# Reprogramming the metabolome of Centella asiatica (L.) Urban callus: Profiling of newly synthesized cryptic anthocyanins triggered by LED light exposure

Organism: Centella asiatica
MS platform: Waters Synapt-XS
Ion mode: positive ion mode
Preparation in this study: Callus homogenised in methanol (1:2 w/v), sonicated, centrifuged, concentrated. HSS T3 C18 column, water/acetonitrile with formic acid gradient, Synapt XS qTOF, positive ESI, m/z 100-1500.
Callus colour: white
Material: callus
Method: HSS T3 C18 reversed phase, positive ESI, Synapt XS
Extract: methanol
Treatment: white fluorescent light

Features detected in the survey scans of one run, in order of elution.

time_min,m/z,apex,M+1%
1.79,224.150,2.7e2,-
1.79,322.135,2.5e2,-
1.79,304.177,2.3e2,-
1.80,226.148,5.4e2,-
1.80,319.178,6.3e2,20
1.80,227.157,2.7e2,-
1.82,370.240,3.6e2,-
1.82,362.220,3.0e2,-
1.82,280.122,2.9e2,-
1.82,276.125,3.7e2,-
1.83,227.175,3.6e2,-
1.84,289.074,2.2e2,-
1.84,238.110,2.8e2,-
1.84,368.188,2.8e2,-
1.85,328.153,3.4e2,-
1.85,315.151,3.3e2,-
1.86,362.119,5.6e2,-
1.87,246.167,6.9e2,-
1.87,233.133,5.2e2,-
1.87,209.148,2.8e2,-
1.88,362.116,6.6e2,-
1.88,246.170,6.4e2,-
1.88,298.140,5.2e2,-
1.89,220.104,3.1e2,-
1.90,220.100,3.5e2,-
1.91,413.218,2.3e2,-
1.92,242.180,3.1e2,-
1.92,475.264,8.0e2,-
1.92,381.115,2.2e2,-
1.93,191.120,3.3e2,-
1.93,328.155,5.5e2,-
1.94,368.189,5.0e2,22
1.94,381.111,3.9e2,-
1.94,224.148,3.4e2,-
1.95,486.263,4.4e2,-
1.95,242.175,3.3e2,-
1.96,205.083,2.4e2,-
1.96,365.132,2.8e2,-
1.96,310.119,3.6e2,-
1.97,438.146,2.2e2,-
1.97,516.274,2.4e2,-
1.98,196.113,2.7e2,-
1.98,365.143,2.5e2,-
1.99,237.110,4.2e2,-
1.99,224.153,2.9e2,-
2.00,368.185,3.6e2,-
2.00,412.224,3.5e2,-
2.00,280.125,2.2e2,-
2.01,231.153,3.4e2,-
2.02,284.125,6.0e2,-
2.02,280.121,2.6e2,-
2.04,195.094,2.2e2,-
2.05,237.110,7.1e2,-
2.05,231.155,4.9e2,-
2.05,360.180,3.8e2,-
2.05,214.091,2.8e2,-
2.05,164.089,2.4e2,-
2.06,201.105,3.4e2,-
2.06,280.127,3.8e2,-
2.06,270.181,3.7e2,-
2.06,224.148,2.3e2,-
2.07,374.143,3.4e2,-
2.07,426.201,2.6e2,-
2.08,257.139,2.7e2,-
2.08,210.151,2.6e2,-
2.08,486.261,2.4e2,-
2.09,438.160,3.3e2,-
2.10,374.140,3.2e2,-
2.10,247.151,2.6e2,-
2.10,438.150,2.7e2,-
2.11,393.224,4.9e2,21
2.11,268.126,2.8e2,-
2.11,294.173,2.2e2,-
2.12,175.135,3.1e2,-
2.12,372.176,2.4e2,-
2.13,189.140,3.3e2,-
2.13,294.182,2.5e2,-
2.13,360.182,4.0e2,-
2.13,388.209,2.4e2,-
2.14,235.142,2.6e2,-
2.15,261.043,3.7e2,-
2.15,230.134,3.1e2,-
2.15,300.173,2.8e2,-
2.15,388.216,2.2e2,-
2.16,176.052,3.3e2,-
2.16,194.143,2.7e2,-
2.16,300.169,2.7e2,-
2.16,352.107,2.2e2,-
2.17,195.133,2.7e2,-
2.17,233.134,4.2e2,-
2.17,343.118,2.2e2,-
2.18,277.211,6.3e2,-
2.18,207.065,2.4e2,-
2.18,161.125,2.3e2,-
2.18,176.054,3.5e2,-
2.20,388.209,3.3e2,-
2.20,388.224,3.2e2,-
2.20,310.123,2.9e2,-
2.20,344.129,3.9e2,-
2.20,203.101,3.6e2,-
